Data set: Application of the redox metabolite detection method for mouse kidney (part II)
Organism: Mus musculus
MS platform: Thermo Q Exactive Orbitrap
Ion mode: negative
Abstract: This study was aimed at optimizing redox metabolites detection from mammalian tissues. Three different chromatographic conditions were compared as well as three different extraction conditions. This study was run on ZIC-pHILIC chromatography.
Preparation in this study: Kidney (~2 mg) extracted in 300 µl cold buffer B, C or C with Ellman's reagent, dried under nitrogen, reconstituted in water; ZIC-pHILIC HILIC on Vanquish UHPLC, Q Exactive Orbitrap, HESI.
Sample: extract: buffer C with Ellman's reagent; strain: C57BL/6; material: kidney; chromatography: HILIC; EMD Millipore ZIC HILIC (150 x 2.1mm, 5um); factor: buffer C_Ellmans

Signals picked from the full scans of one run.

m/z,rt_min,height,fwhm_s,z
94.981,0.23,6.9e6,9,-
94.981,0.35,6.9e6,4,-
94.981,0.45,7.1e6,6,-
116.928,0.45,1.4e6,7,-
94.981,0.53,7.3e6,6,-
94.981,0.78,7.1e6,10,-
94.981,1.03,7.4e6,6,-
94.981,1.40,7.7e6,24,-
94.981,1.70,8.2e6,16,-
865.507,1.75,3.7e6,9,1
747.521,1.75,3.1e6,10,1
810.533,1.75,2.5e6,9,1
782.502,1.75,1.2e6,9,1
817.506,1.75,1.2e6,9,1
885.554,1.78,1.4e6,9,1
459.294,1.78,1.3e6,6,1
404.761,1.78,1.2e6,6,2
339.200,1.80,1.2e6,10,-
867.563,1.82,4.0e6,17,1
325.184,1.82,2.3e6,11,1
309.280,1.82,1.1e6,11,-
311.168,1.85,1.8e6,10,1
307.264,1.85,1.3e6,9,1
327.233,1.87,3.2e7,10,1
283.264,1.87,2.5e7,10,1
298.943,1.87,3.8e6,7,1
329.249,1.87,3.3e6,10,1
303.233,1.87,2.8e7,10,1
279.233,1.87,2.7e7,10,1
866.560,1.87,7.3e6,17,-
852.581,1.87,5.6e6,16,1
305.248,1.87,3.7e6,10,1
842.561,1.87,3.2e6,16,1
265.148,1.87,2.5e6,10,1
738.511,1.87,1.2e6,17,1
281.248,1.90,3.0e7,11,1
242.013,1.90,4.0e6,9,-
301.217,1.90,3.0e6,9,1
818.559,1.90,2.6e6,20,1
820.574,1.90,1.3e6,38,1
347.034,1.90,1.3e6,10,-
766.544,1.90,1.2e6,36,1
255.233,1.92,8.7e7,10,1
422.996,1.92,8.4e7,9,1
226.018,1.92,8.0e6,11,1
253.217,1.92,6.8e6,9,1
333.013,1.92,6.0e6,9,1
277.217,1.92,2.6e6,10,-
379.007,1.92,3.3e7,9,1
350.975,1.92,6.2e6,11,1
227.202,1.92,5.0e6,9,1
227.997,1.92,1.5e6,10,1
241.217,1.92,1.3e6,10,1
225.186,1.92,1.2e6,9,1
364.991,1.94,1.6e7,10,1
374.245,1.94,2.7e6,11,-
408.981,1.94,4.0e7,10,1
153.997,1.94,6.4e6,12,1
318.998,1.94,4.7e6,8,1
212.002,1.94,3.4e6,13,1
306.985,1.94,2.8e6,13,1
223.170,1.94,1.3e6,9,1
237.186,1.97,2.4e6,9,1
619.291,1.99,1.7e6,12,1
199.170,1.99,1.9e6,13,-
761.550,1.99,1.3e6,25,1
524.278,2.02,2.6e6,15,1
547.962,2.02,2.0e6,10,1
599.321,2.04,2.6e6,16,1
628.328,2.04,1.4e6,15,-
258.008,2.06,2.4e6,8,1
230.997,2.09,4.5e6,9,1
201.023,2.09,4.4e6,9,1
143.108,2.09,1.7e6,25,-
500.278,2.09,1.4e6,13,-
604.326,2.09,1.4e6,15,1
437.268,2.09,1.2e6,18,1
584.358,2.11,9.3e6,19,1
582.342,2.11,3.0e6,16,-
480.310,2.11,1.5e6,19,-
157.123,2.11,3.3e6,13,-
452.278,2.11,2.0e6,15,1
321.044,2.11,1.7e6,9,1
580.326,2.13,4.7e6,16,1
171.139,2.14,1.9e7,12,1
409.236,2.14,3.2e6,17,1
556.327,2.16,2.6e7,17,1
165.041,2.16,1.4e6,10,-
143.108,2.19,3.7e6,12,-
200.129,2.19,1.4e6,9,1
542.346,2.19,1.2e6,18,1
763.566,2.26,2.3e6,61,1
185.987,2.26,1.6e6,12,-
129.092,2.31,1.6e6,9,1
153.019,2.33,1.3e6,10,1
257.176,2.38,1.2e6,6,1
94.981,2.38,8.8e6,20,-
331.007,2.41,1.2e6,9,1
172.098,2.43,1.0e7,6,1
192.012,2.43,4.5e6,7,1
279.992,2.43,2.5e6,5,1
515.981,2.43,1.8e6,6,1
503.981,2.43,1.7e6,5,1
206.004,2.43,1.3e6,7,-
236.002,2.45,2.5e6,5,1
155.986,2.45,3.1e7,7,1
414.096,2.45,2.0e7,4,1
199.976,2.45,1.0e7,7,1
125.988,2.45,7.7e6,7,1
254.698,2.45,7.3e6,6,3
309.101,2.45,5.6e6,6,1
115.076,2.45,4.5e6,6,1
428.112,2.45,3.4e6,4,1
204.067,2.45,2.2e6,6,1
344.036,2.45,1.9e6,6,1
178.966,2.45,1.6e6,6,-
135.056,2.48,8.3e6,6,1
172.991,2.55,1.9e6,12,1
222.026,2.60,1.6e6,18,1
381.981,2.63,7.3e6,13,1
158.082,2.75,1.8e6,21,1
147.020,2.77,2.4e6,29,-
91.022,2.77,1.2e6,110,-
94.981,2.82,8.9e6,21,-
170.001,2.82,5.3e6,15,1
188.986,2.87,1.2e6,12,1
94.981,2.97,8.8e6,21,-
178.051,2.99,3.4e6,18,-
178.992,3.02,8.0e7,73,1
120.999,3.02,1.8e7,63,-
193.008,3.02,1.0e7,78,1
148.994,3.04,5.9e7,76,1
222.982,3.04,1.9e7,56,1
446.971,3.04,1.8e7,46,-
381.970,3.04,5.4e6,18,-
161.989,3.04,1.7e6,73,-
121.029,3.09,1.5e6,24,-
117.056,3.12,1.8e6,9,-
197.987,3.14,5.0e6,32,1
122.002,3.14,1.1e6,70,-
447.975,3.17,3.2e6,46,-
147.020,3.17,2.4e6,42,-
448.965,3.17,1.4e6,40,-
117.056,3.19,2.2e6,10,1
121.041,3.21,8.4e6,12,1
365.975,3.26,1.7e7,16,1
410.960,3.26,8.6e6,16,1
274.984,3.26,5.0e6,18,1
458.909,3.26,4.6e6,20,1
319.969,3.26,3.1e6,16,1
122.991,3.29,5.2e6,7,-
110.991,3.29,3.8e6,7,-
146.028,3.29,1.9e6,18,-
126.968,3.31,4.5e6,7,-
144.067,3.31,4.1e6,17,1
94.981,3.36,8.3e6,19,-
170.010,3.36,4.3e6,17,1
124.994,3.36,3.0e6,9,-
134.047,3.36,1.1e6,15,-
404.193,3.38,1.3e6,20,-
426.937,3.43,1.5e8,18,1
228.951,3.43,2.1e7,22,-
120.999,3.43,1.5e7,17,-
292.964,3.43,2.1e6,17,1
289.954,3.43,1.6e6,20,1
338.958,3.43,1.6e6,16,1
126.968,3.46,7.7e6,20,-
184.961,3.48,8.0e7,23,1
154.963,3.48,2.1e7,25,1
229.954,3.48,1.8e6,9,-
136.004,3.48,1.4e6,19,-
212.965,3.51,2.9e6,17,-
822.913,3.51,1.7e6,10,1
230.946,3.55,2.2e6,17,-
110.991,3.60,1.7e7,15,-
155.993,3.60,1.8e6,12,-
394.930,3.60,1.7e6,7,-
153.988,3.60,1.1e6,10,-
416.947,3.63,2.5e6,29,-
245.982,3.63,1.4e6,5,-
259.970,3.65,1.2e6,6,-
123.986,3.67,2.3e6,10,-
152.983,3.67,1.6e6,7,-
229.974,3.70,2.0e6,8,-
812.923,3.70,1.9e6,7,-
394.755,3.70,1.5e6,4,-
258.095,3.70,1.3e6,6,-
87.884,3.72,2.3e6,10,-
258.024,3.72,1.6e6,12,-
258.012,3.72,1.4e6,10,-
155.000,3.75,3.6e6,9,-
174.002,3.77,3.5e6,10,-
94.996,3.77,2.0e6,22,-
308.990,3.77,1.4e6,9,-
122.991,3.80,8.2e7,20,-
228.008,3.80,1.7e6,6,-
257.931,3.80,1.7e6,7,-
395.173,3.80,1.2e6,4,-
262.977,3.82,1.9e6,6,-
129.019,3.82,1.7e6,10,-
277.984,3.82,1.4e6,5,-
110.991,3.84,3.8e7,16,-
257.870,3.84,3.3e6,10,-
257.943,3.84,2.8e6,6,-
229.016,3.84,2.4e6,8,-
153.989,3.84,2.0e6,12,-
148.994,3.87,1.0e7,19,-
155.993,3.87,2.8e6,12,-
259.963,3.87,2.7e6,5,-
398.956,3.89,4.1e6,7,-
198.975,3.89,2.0e6,6,-
258.000,3.92,1.3e7,33,-
216.979,3.92,9.0e6,38,-
395.000,3.92,4.8e6,17,-
123.986,3.92,3.8e6,6,-
173.007,3.92,3.1e6,9,-
205.974,3.92,3.0e6,14,-
229.998,3.92,2.4e6,3,-
308.990,3.92,2.0e6,4,-
227.000,3.92,1.8e6,7,-
350.975,3.94,5.5e7,14,-
204.979,3.94,9.7e6,32,-
229.959,3.94,5.7e6,5,-
352.971,3.94,4.7e6,6,-
174.002,3.94,4.5e6,22,-
184.023,3.94,3.4e6,17,-
189.979,3.94,2.8e6,7,-
261.989,3.94,1.9e6,4,-
395.994,3.94,1.8e6,27,-
228.013,3.96,1.8e7,35,-
170.995,3.96,1.1e7,38,-
261.973,3.96,1.0e7,29,-
228.008,3.96,3.4e6,4,-
261.996,3.96,2.3e6,7,-
139.989,3.99,4.1e7,38,-
215.995,3.99,8.9e6,38,-
275.972,3.99,8.4e6,34,-
162.002,3.99,6.6e6,30,-
214.987,3.99,5.4e6,12,-
175.010,3.99,5.0e6,29,-
164.989,3.99,4.7e6,20,-
226.009,3.99,4.7e6,12,-
233.976,3.99,2.7e6,9,-
258.998,4.01,1.4e6,6,-
122.991,4.01,1.0e8,9,-
198.990,4.01,1.4e7,35,-
138.020,4.01,1.1e7,38,-
304.978,4.01,9.6e6,32,-
257.959,4.01,6.5e6,7,-
197.982,4.01,4.9e6,23,-
258.008,4.01,4.1e6,17,-
198.002,4.01,4.0e6,23,-
321.985,4.01,2.6e6,20,-
78.906,4.01,1.9e6,10,-
258.020,4.03,2.7e6,6,-
394.965,4.04,2.3e9,40,-
396.960,4.04,1.9e8,40,-
153.997,4.04,5.9e7,40,-
260.980,4.04,5.3e7,36,-
260.988,4.04,4.5e7,33,-
110.991,4.04,4.5e7,9,-
199.010,4.04,2.3e7,38,-
232.986,4.04,6.4e6,20,-
134.007,4.04,3.7e6,35,-
257.947,4.04,2.9e6,7,-
286.971,4.04,2.9e6,19,-
168.045,4.04,2.4e6,9,-
275.979,4.06,9.2e7,35,-
199.983,4.06,9.0e6,32,-
171.015,4.06,6.4e6,30,-
124.987,4.06,5.4e6,36,-
177.979,4.06,4.6e6,30,-
202.987,4.06,4.0e6,9,-
243.985,4.06,3.5e6,12,-
197.481,4.08,1.9e7,35,-
233.982,4.08,7.4e6,4,-
394.944,4.08,7.2e6,18,-
256.974,4.08,5.6e6,12,-
217.987,4.08,5.4e6,39,-
87.884,4.08,4.2e6,36,-
261.510,4.10,2.1e6,38,-
305.979,4.10,1.9e6,6,-
152.989,4.11,3.8e8,39,-
169.992,4.11,1.6e8,38,-
197.987,4.11,1.6e8,36,-
122.991,4.11,1.0e8,6,-
397.964,4.11,3.2e7,40,1
261.980,4.11,3.0e7,34,-
227.005,4.11,2.8e7,35,-
124.994,4.11,1.5e7,32,-
308.981,4.11,1.2e7,26,1
151.981,4.11,5.4e6,35,-
245.982,4.11,3.2e6,14,-
266.090,4.11,1.8e6,4,-
276.982,4.13,9.5e6,32,-
305.970,4.13,7.8e6,29,-
257.981,4.13,4.5e9,36,1
138.986,4.13,6.2e8,36,-
229.986,4.13,4.5e8,36,1
790.942,4.13,2.0e8,29,1
196.979,4.13,1.5e8,39,-
273.976,4.13,8.1e7,36,1
303.974,4.13,6.6e7,35,-
200.018,4.13,3.8e7,36,1
140.982,4.13,3.2e7,35,-
242.982,4.13,2.2e7,32,-
154.985,4.13,1.9e7,36,-
213.992,4.13,1.8e7,36,-
172.023,4.13,1.5e7,36,-
394.992,4.13,1.5e7,39,-
203.995,4.13,1.1e7,33,-
205.986,4.13,1.1e7,35,-
230.981,4.13,9.8e6,32,-
135.986,4.13,8.2e6,39,-
201.002,4.13,5.5e6,25,-
232.993,4.13,5.0e6,19,-
139.985,4.13,4.4e6,32,-
123.986,4.13,4.1e6,10,-
228.979,4.13,4.0e6,14,-
395.008,4.13,3.6e6,7,-
111.994,4.13,3.4e6,12,-
112.987,4.13,3.2e6,10,-
233.977,4.13,2.5e6,4,-
106.996,4.13,2.3e6,12,-
261.518,4.15,3.1e6,35,-
153.992,4.16,2.5e7,36,-
107.991,4.16,1.8e7,40,-
244.973,4.16,1.1e7,27,-
171.988,4.16,9.3e6,33,-
123.994,4.16,7.6e6,38,-
225.997,4.16,5.2e6,7,-
794.939,4.16,4.7e6,30,-
262.983,4.16,4.6e6,8,-
395.000,4.16,4.0e6,13,-
228.008,4.16,3.2e6,4,-
234.969,4.16,3.0e6,4,-
241.974,4.16,2.6e6,6,-
231.989,4.18,3.9e7,34,-
395.968,4.18,3.6e8,40,-
257.993,4.18,2.2e7,6,-
232.973,4.18,2.2e7,34,-
394.987,4.18,1.0e7,9,-
197.982,4.18,6.0e6,9,-
394.930,4.18,5.7e6,9,-
98.743,4.18,4.0e6,42,-
258.029,4.18,3.7e6,12,-
173.007,4.18,3.4e6,10,-
330.528,4.18,2.9e6,4,-
233.986,4.18,2.9e6,13,-
228.996,4.18,2.3e6,13,-
395.174,4.18,1.5e6,10,-
306.985,4.20,9.7e7,33,1
351.979,4.20,6.3e6,21,-
159.985,4.20,1.3e7,29,-
184.023,4.20,3.4e6,6,-
200.013,4.20,3.0e6,10,-
259.970,4.20,2.6e6,7,-
259.963,4.20,2.0e6,6,-
154.963,4.20,1.8e6,9,-
277.975,4.23,9.1e6,35,-
257.959,4.23,5.6e6,10,-
257.943,4.23,3.0e6,4,-
198.975,4.23,2.5e6,19,-
94.996,4.23,2.2e6,7,-
277.995,4.23,1.2e6,9,-
178.992,4.25,3.0e6,28,-
229.016,4.25,2.4e6,4,-
234.969,4.25,1.7e6,3,-
227.201,4.28,1.2e6,4,-
134.047,4.30,8.8e6,22,-
257.963,4.30,3.1e6,7,-
416.947,4.30,2.7e6,22,-
184.961,4.30,2.2e6,31,-
273.001,4.30,1.3e6,10,-
382.965,4.33,1.5e6,10,-
260.993,4.33,1.3e6,6,-
94.981,4.35,8.6e6,13,-
255.233,4.35,2.0e6,86,-
394.931,4.35,1.6e6,9,-
812.924,4.35,1.4e6,23,-
218.103,4.40,5.7e6,19,1
167.005,4.40,1.9e6,71,-
94.981,4.42,9.5e6,6,-
350.009,4.42,1.3e6,22,-
94.981,4.54,9.6e6,6,-
426.937,4.54,2.2e6,21,-
157.123,4.57,1.2e6,283,-
273.998,4.59,1.9e6,28,-
281.249,4.59,1.2e6,82,-
158.998,4.62,1.2e6,22,-
364.999,4.62,1.1e6,23,-
758.970,4.64,7.5e6,29,1
139.989,4.64,2.2e6,9,-
145.051,4.64,1.4e6,23,-
362.993,4.67,6.4e7,27,-
228.013,4.67,5.1e7,27,1
275.013,4.67,2.7e7,28,-
198.014,4.67,1.1e7,28,1
111.020,4.67,6.1e6,6,-
245.015,4.67,2.9e6,25,-
